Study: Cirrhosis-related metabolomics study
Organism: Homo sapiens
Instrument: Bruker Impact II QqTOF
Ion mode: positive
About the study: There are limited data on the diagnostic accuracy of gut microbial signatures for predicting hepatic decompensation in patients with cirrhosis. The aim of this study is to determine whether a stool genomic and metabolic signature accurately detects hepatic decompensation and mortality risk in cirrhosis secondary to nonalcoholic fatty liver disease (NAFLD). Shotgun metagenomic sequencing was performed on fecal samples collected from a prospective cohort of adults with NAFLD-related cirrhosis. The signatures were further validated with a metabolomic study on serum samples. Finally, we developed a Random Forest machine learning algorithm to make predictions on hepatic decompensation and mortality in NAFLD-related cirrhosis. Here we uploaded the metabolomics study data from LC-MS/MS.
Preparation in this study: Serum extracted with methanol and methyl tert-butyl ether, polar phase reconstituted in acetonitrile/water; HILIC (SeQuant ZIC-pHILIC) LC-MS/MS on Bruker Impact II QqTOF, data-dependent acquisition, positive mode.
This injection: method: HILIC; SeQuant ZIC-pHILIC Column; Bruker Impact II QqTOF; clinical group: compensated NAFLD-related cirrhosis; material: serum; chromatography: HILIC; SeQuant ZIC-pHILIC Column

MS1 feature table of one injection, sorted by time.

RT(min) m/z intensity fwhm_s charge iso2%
33.29 339.328 7.7e2 9 - -
33.29 239.201 5.9e2 12 - -
33.29 239.147 5.4e2 16 - -
33.29 185.118 5.0e2 16 - -
33.32 364.047 6.3e2 9 - -
33.32 181.074 5.5e2 9 - -
33.33 199.133 5.2e2 21 - -
33.34 137.072 7.3e2 24 - -
33.34 117.092 7.0e2 6 - -
33.35 315.232 1.1e3 36 - -
33.35 199.170 7.9e2 32 - -
33.35 281.246 6.6e2 24 - -
33.35 378.088 4.1e2 9 - -
33.37 155.107 7.2e2 76 - -
33.37 102.128 6.6e2 42 - -
33.37 128.083 6.0e2 7 - -
33.37 162.077 4.7e2 7 - -
33.39 314.269 7.9e2 44 - -
33.39 109.102 6.0e2 16 - -
33.39 267.231 5.4e2 13 - -
33.42 309.277 4.9e2 9 - -
33.43 251.186 8.5e2 20 - -
33.47 682.492 6.7e2 20 - -
33.47 227.169 7.1e2 21 - -
33.47 339.325 6.9e2 10 - -
33.47 300.254 5.6e2 23 - -
33.48 403.092 6.9e2 21 - -
33.48 89.060 6.7e2 28 - -
33.48 325.274 6.1e2 14 - -
33.48 240.051 5.2e2 7 - -
33.49 246.205 1.0e3 6 - -
33.49 229.200 6.1e2 24 - -
33.50 153.067 6.6e2 81 - -
33.50 216.123 5.3e2 15 - -
33.52 211.170 7.0e2 63 - -
33.55 110.060 7.1e2 74 - -
33.55 166.099 6.2e2 7 - -
33.55 696.927 5.2e2 39 - -
33.56 255.195 8.7e2 134 - -
33.56 251.989 6.2e2 9 - -
33.57 172.134 8.0e2 76 - -
33.57 345.206 6.2e2 37 - -
33.57 226.074 4.9e2 12 - -
33.60 312.297 6.4e2 17 - -
33.60 185.119 5.3e2 11 - -
33.60 629.381 5.0e2 6 - -
33.60 368.067 8.7e2 50 - -
33.60 241.216 6.7e2 22 - -
33.60 163.134 6.6e2 46 - -
33.60 251.184 6.0e2 11 - -
33.65 147.114 6.5e2 52 - -
33.65 227.201 6.4e2 8 - -
33.68 171.102 7.5e2 54 - -
33.68 339.325 6.2e2 8 - -
33.68 419.315 5.3e2 50 - -
33.68 433.242 9.7e2 75 - -
33.68 152.083 7.3e2 59 - -
33.68 141.114 7.2e2 54 - -
33.68 199.169 6.7e2 36 - -
33.68 109.102 5.5e2 13 - -
33.68 682.482 4.6e2 13 - -
33.72 301.116 5.0e2 5 - -
33.72 328.283 4.3e2 21 - -
33.72 168.068 4.2e2 5 - -
33.73 382.082 7.7e2 76 - -
33.73 117.091 6.8e2 16 - -
33.73 286.238 4.9e2 15 - -
33.75 391.284 5.7e2 71 - -
33.75 153.091 4.6e2 13 - -
33.76 664.459 7.2e2 63 - -
33.77 136.063 8.4e2 53 - -
33.77 199.134 4.6e2 17 - -
33.77 108.044 3.8e2 12 - -
33.78 213.149 6.4e2 44 - -
33.82 185.154 5.8e2 18 - -
33.84 241.215 7.2e2 11 - -
33.84 89.071 5.4e2 7 - -
33.84 168.074 5.3e2 7 - -
33.85 244.190 5.5e2 16 - -
33.88 115.087 7.4e2 41 - -
33.88 345.204 5.5e2 7 - -
33.88 216.123 5.2e2 10 - -
33.88 101.071 5.0e2 14 - -
33.88 181.123 4.3e2 24 - -
33.88 211.170 7.5e2 13 - -
33.89 133.105 7.4e2 31 - -
33.89 153.067 6.2e2 37 - -
33.89 200.165 6.2e2 9 - -
33.89 150.092 5.9e2 9 - -
33.89 339.328 5.8e2 26 - -
33.89 109.101 5.5e2 6 - -
33.93 311.258 6.2e2 23 - -
33.93 101.060 6.2e2 14 - -
33.93 348.310 5.5e2 10 - -
33.93 682.487 5.4e2 32 - -
33.94 132.122 4.6e2 9 - -
33.94 281.246 4.5e2 20 - -
33.97 296.116 6.8e2 23 - -
33.97 113.071 4.5e2 5 - -
33.98 129.102 4.9e2 7 - -
34.01 329.210 7.3e2 59 - -
34.01 229.196 4.8e2 8 - -
34.01 239.149 7.9e2 50 - -
34.01 339.290 4.3e2 11 - -
34.01 89.070 3.9e2 9 - -
34.05 344.229 6.6e2 16 - -
34.05 313.274 4.5e2 10 - -
34.05 171.139 4.4e2 8 - -
34.06 128.027 5.8e2 26 - -
34.07 211.170 5.7e2 18 - -
34.09 426.211 4.1e2 11 - -
34.12 181.073 6.2e2 51 - -
34.12 117.092 6.2e2 14 - -
34.12 141.093 5.1e2 11 - -
34.12 251.186 6.5e2 35 - -
34.12 251.989 5.7e2 31 - -
34.12 168.071 5.5e2 12 - -
34.12 107.071 3.8e2 9 - -
34.19 283.226 7.6e2 47 - -
34.19 241.177 4.6e2 8 - -
34.20 183.139 4.3e2 11 - -
34.26 185.154 6.4e2 23 - -
34.26 110.061 5.8e2 12 - -
34.26 300.252 5.7e2 30 - -
34.28 328.286 5.1e2 12 - -
34.29 124.040 6.1e2 31 - -
34.29 172.134 5.7e2 23 - -
34.31 244.190 5.4e2 13 - -
34.35 193.145 4.6e2 9 - -
34.36 73.065 6.9e2 41 - -
34.36 199.096 4.7e2 10 - -
34.37 168.071 7.8e2 9 - -
34.37 723.938 5.4e2 23 - -
34.37 101.060 4.7e2 13 - -
34.41 199.169 5.2e2 13 - -
34.41 163.134 5.1e2 11 - -
34.43 200.166 6.3e2 18 - -
34.44 123.081 5.3e2 8 - -
34.44 426.212 4.7e2 6 - -
34.45 344.226 5.9e2 11 - -
34.46 309.228 5.7e2 10 - -
34.46 696.926 4.8e2 11 - -
34.50 420.331 8.1e2 52 - -
34.50 155.107 6.2e2 34 - -
34.50 314.146 4.9e2 14 - -
34.50 399.253 4.5e2 9 - -
34.50 388.258 5.2e2 10 - -
34.53 340.035 9.7e2 29 - -
34.53 211.170 5.4e2 10 - -
34.53 281.247 5.4e2 19 - -
34.53 227.200 4.6e2 8 - -
34.53 159.066 6.8e2 29 - -
34.54 167.107 5.9e2 11 - -
34.56 561.312 4.9e2 36 - -
34.57 723.936 5.5e2 5 - -
34.57 171.102 5.3e2 19 - -
34.61 110.061 7.4e2 20 - -
34.61 128.083 6.9e2 19 - -
34.62 345.206 5.5e2 18 - -
34.63 168.076 6.6e2 8 - -
34.64 311.257 7.3e2 33 - -
34.64 147.114 6.8e2 41 - -
34.64 183.138 3.7e2 8 - -
34.68 126.068 5.5e2 8 - -
34.68 339.345 6.8e2 28 - -
34.70 229.199 6.3e2 37 - -
34.71 239.148 6.1e2 9 - -
34.72 200.165 6.3e2 23 - -
34.72 163.134 5.2e2 12 - -
34.74 211.169 6.3e2 7 - -
34.75 89.071 6.7e2 14 - -
34.75 251.988 5.7e2 22 - -
34.76 296.116 6.2e2 38 - -
34.76 216.124 6.0e2 24 - -
34.80 213.149 4.8e2 6 - -
34.80 348.310 4.6e2 21 - -
34.84 227.168 6.7e2 15 - -
34.84 561.312 3.3e2 9 - -
34.85 147.114 8.4e2 18 - -
34.91 141.092 6.8e2 14 - -
34.94 109.102 4.9e2 13 - -
34.94 124.040 4.3e2 9 - -
